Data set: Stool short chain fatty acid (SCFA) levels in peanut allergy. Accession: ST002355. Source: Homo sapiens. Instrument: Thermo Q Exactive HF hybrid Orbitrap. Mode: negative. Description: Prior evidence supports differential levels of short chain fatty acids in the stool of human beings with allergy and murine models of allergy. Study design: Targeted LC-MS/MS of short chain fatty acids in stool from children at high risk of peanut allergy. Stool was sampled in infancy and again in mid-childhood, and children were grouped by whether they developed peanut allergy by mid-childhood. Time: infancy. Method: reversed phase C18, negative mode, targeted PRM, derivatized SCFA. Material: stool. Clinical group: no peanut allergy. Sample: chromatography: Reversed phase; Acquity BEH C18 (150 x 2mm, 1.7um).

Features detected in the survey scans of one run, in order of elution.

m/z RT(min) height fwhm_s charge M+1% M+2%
174.8281 5.09 7.2e3 7 - - -
302.9910 5.09 6.0e3 2 - - -
150.9459 5.09 1.1e4 85 - - -
191.9307 5.09 7.5e3 4 - - -
318.8749 5.09 7.2e3 6 - - -
311.8749 5.09 6.6e3 10 - - -
287.0885 5.09 6.5e3 13 - - -
374.9067 5.09 6.2e3 5 - - -
235.8609 5.10 3.3e4 20 - - -
174.9139 5.10 9.5e3 29 - - -
316.8488 5.10 6.5e3 20 - - -
322.1522 5.10 1.2e4 2 - - -
369.8612 5.10 6.9e3 17 - - -
253.8192 5.10 6.7e3 5 - - -
242.0797 5.10 6.0e3 7 - - -
181.8382 5.10 5.9e3 3 - - -
259.8823 5.10 5.6e3 7 - - -
161.9248 5.11 6.4e3 7 - - -
203.0132 5.11 5.9e3 5 - - -
255.8816 5.11 5.7e3 3 - - -
429.8597 5.11 8.1e3 44 - - -
150.9335 5.11 7.1e3 41 - - -
255.9510 5.12 6.3e3 2 - - -
308.1365 5.12 6.3e3 2 - - -
235.9885 5.12 2.1e4 3 - - -
175.8865 5.12 5.7e3 3 - - -
308.9162 5.12 5.7e3 2 - - -
416.8467 5.12 5.6e3 3 - - -
372.9036 5.13 6.5e3 13 - - -
160.9819 5.13 6.5e3 6 - - -
191.0189 5.13 7.2e3 7 - - -
359.8713 5.13 6.6e3 10 - - -
194.9325 5.13 5.7e3 11 - - -
175.1159 5.14 9.9e3 4 - - -
181.8382 5.14 5.8e3 1 - - -
235.9917 5.14 2.7e4 2 - - -
332.0696 5.15 7.1e3 3 - - -
492.8058 5.15 6.5e3 4 - - -
334.9973 5.15 6.0e3 17 - - -
273.9233 5.15 8.1e3 26 - - -
219.9229 5.15 7.0e3 3 - - -
153.0159 5.15 6.1e3 7 - - -
353.8557 5.16 8.9e3 9 - - -
175.9410 5.16 6.8e3 3 - - -
174.9289 5.16 5.8e3 2 - - -
326.0743 5.16 1.9e4 3 - - -
361.9673 5.16 9.1e3 4 - - -
186.8920 5.16 5.7e3 7 - - -
236.9440 5.16 5.7e3 4 - - -
408.0012 5.16 1.7e4 4 - - -
381.0144 5.16 1.5e4 3 - - -
264.0760 5.16 1.3e4 4 - - -
254.8920 5.16 1.2e4 7 - - -
228.9633 5.16 8.6e3 20 - - -
166.9070 5.16 7.0e3 13 - - -
361.0462 5.16 6.7e3 3 - - -
387.9437 5.16 6.2e3 2 - - -
299.0553 5.17 3.1e4 3 - - -
321.0372 5.17 9.2e3 2 - - -
236.7586 5.17 8.8e3 5 - - -
285.1708 5.17 6.4e3 2 - - -
276.9916 5.17 6.2e3 4 - - -
234.7613 5.17 2.1e4 5 - - -
301.0524 5.17 1.0e4 4 - - -
399.0535 5.17 7.2e3 3 - - -
175.8865 5.17 6.5e3 6 - - -
191.9306 5.17 5.6e3 3 - - -
359.9694 5.18 1.6e4 3 - - -
179.9020 5.18 6.8e3 5 - - -
263.8494 5.18 6.6e3 11 - - -
220.8487 5.18 6.0e3 3 - - -
197.9396 5.18 8.3e3 42 - - -
174.8280 5.18 7.8e3 5 - - -
359.8527 5.19 6.0e3 26 - - -
228.8974 5.19 5.6e3 5 - - -
179.8916 5.19 5.6e3 3 - - -
339.1310 5.19 2.2e4 3 - - -
311.8749 5.19 6.8e3 18 - - -
257.8566 5.19 7.1e3 6 - - -
237.0351 5.19 6.2e3 8 - - -
237.8876 5.19 5.7e3 8 - - -
256.8896 5.20 8.1e3 13 - - -
209.0661 5.20 6.4e3 11 - - -
411.8549 5.20 6.0e3 6 - - -
265.0942 5.20 2.2e4 3 - - -
282.1095 5.20 7.6e3 2 - - -
264.8892 5.20 6.9e3 12 - - -
302.9910 5.20 6.7e3 5 - - -
239.8869 5.20 6.2e3 26 - - -
232.9145 5.21 2.0e4 4 - - -
202.9968 5.21 8.5e3 4 - - -
187.0969 5.21 7.3e3 6 - - -
291.0074 5.21 6.3e3 5 - - -
174.8280 5.21 5.8e3 2 - - -
272.0348 5.21 1.1e4 3 - - -
240.8705 5.21 6.9e3 13 - - -
191.0190 5.22 8.1e3 3 - - -
280.1051 5.22 2.6e4 3 - - -
266.9239 5.22 6.7e3 6 - - -
264.9093 5.22 6.7e3 4 - - -
218.9882 5.23 6.9e3 11 - - -
283.9293 5.23 6.8e3 6 - - -
330.8387 5.23 5.9e3 2 - - -
354.8581 5.23 6.7e3 20 - - -
195.9270 5.23 6.1e3 9 - - -
203.0132 5.23 5.8e3 12 - - -
222.9108 5.24 8.0e3 41 - - -
175.9410 5.24 5.7e3 5 - - -
235.9923 5.24 2.2e4 2 - - -
217.0125 5.24 6.8e3 10 - - -
174.8280 5.24 6.8e3 2 - - -
368.8898 5.25 6.2e3 9 - - -
153.0160 5.25 6.2e3 16 - - -
191.9303 5.25 5.8e3 4 - - -
259.9096 5.25 6.2e3 7 - - -
451.1724 5.26 1.9e4 4 1 30 -
265.9507 5.26 6.9e3 14 - - -
327.8593 5.26 6.3e3 7 - - -
353.8568 5.27 9.8e3 11 - - -
248.8998 5.27 6.3e3 13 - - -
276.9916 5.27 7.1e3 10 - - -
191.0185 5.27 6.9e3 3 - - -
291.0074 5.27 6.9e3 9 - - -
174.8276 5.27 6.9e3 2 - - -
235.8639 5.28 7.5e3 1 - - -
282.0732 5.28 7.3e3 3 - - -
204.9364 5.28 6.8e3 30 - - -
272.9248 5.28 6.8e3 5 - - -
225.1070 5.28 6.0e3 3 - - -
492.8057 5.28 6.0e3 6 - - -
357.8575 5.29 6.5e3 12 - - -
180.9228 5.29 1.3e4 12 - - -
172.8671 5.30 6.0e3 6 - - -
326.0631 5.30 8.7e3 3 - - -
278.8532 5.30 5.9e3 12 - - -
420.2732 5.30 2.0e4 3 - - -
273.8845 5.30 5.8e3 4 - - -
202.9968 5.31 8.3e3 11 - - -
302.9910 5.31 7.2e3 16 - - -
218.8685 5.31 6.7e3 5 - - -
174.8281 5.31 6.4e3 2 - - -
191.9309 5.31 6.7e3 16 - - -
255.9510 5.32 5.8e3 7 - - -
225.1070 5.32 5.7e3 11 - - -
264.8892 5.32 5.6e3 4 - - -
429.8598 5.32 7.3e3 11 - - -
185.0271 5.32 6.5e3 17 - - -
175.8865 5.32 6.0e3 9 - - -
154.8975 5.33 6.1e3 8 - - -
320.9037 5.34 7.9e3 25 - - -
319.8876 5.34 6.9e3 20 - - -
345.8643 5.34 6.5e3 7 - - -
222.8989 5.34 5.9e3 6 - - -
298.9402 5.34 5.8e3 3 - - -
249.9419 5.34 5.6e3 3 - - -
182.9879 5.34 7.0e3 15 - - -
346.1158 5.35 1.2e4 3 - - -
238.0829 5.35 8.4e3 3 - - -
353.8566 5.36 1.1e4 4 - - -
242.8745 5.36 8.8e3 35 - - -
191.0191 5.36 8.0e3 5 - - -
397.8260 5.36 7.0e3 5 - - -
318.8749 5.36 6.7e3 12 - - -
257.9189 5.37 8.2e3 16 - - -
266.9240 5.38 7.0e3 3 - - -
248.9186 5.38 7.0e3 20 - - -
282.1096 5.38 1.0e4 4 - - -
187.0064 5.38 9.7e3 15 - - -
173.9438 5.38 6.7e3 27 - - -
411.8549 5.38 5.8e3 7 - - -
174.9962 5.38 9.6e3 39 - - -
242.0798 5.38 5.7e3 1 - - -
351.9007 5.38 5.6e3 3 - - -
240.9026 5.39 7.0e3 6 - - -
333.9296 5.39 5.7e3 7 - - -
225.0616 5.39 8.1e3 40 - - -
207.0082 5.39 7.6e3 17 - - -
191.0190 5.39 7.3e3 2 - - -
287.0886 5.39 5.8e3 10 - - -
211.9178 5.40 6.9e3 25 - - -
168.9802 5.40 5.8e3 3 - - -
353.8567 5.40 7.8e3 9 - - -
309.9135 5.40 6.1e3 5 - - -
327.8593 5.40 6.0e3 6 - - -
282.0733 5.40 5.9e3 1 - - -
283.9294 5.40 5.9e3 7 - - -
174.8278 5.40 5.7e3 2 - - -
228.9026 5.41 5.9e3 10 - - -
235.8633 5.41 2.5e4 4 - - -
336.1680 5.41 9.4e3 2 - - -
251.0147 5.41 7.6e3 7 - - -
256.8895 5.41 6.1e3 18 - - -
339.1310 5.42 7.9e3 3 - - -
265.9507 5.42 7.4e3 18 - - -
161.0447 5.42 6.1e3 3 - - -
227.9011 5.42 7.0e3 9 - - -
182.9879 5.43 5.7e3 4 - - -
492.8059 5.43 5.6e3 9 - - -
273.8845 5.43 5.9e3 6 - - -
240.8705 5.43 5.7e3 7 - - -
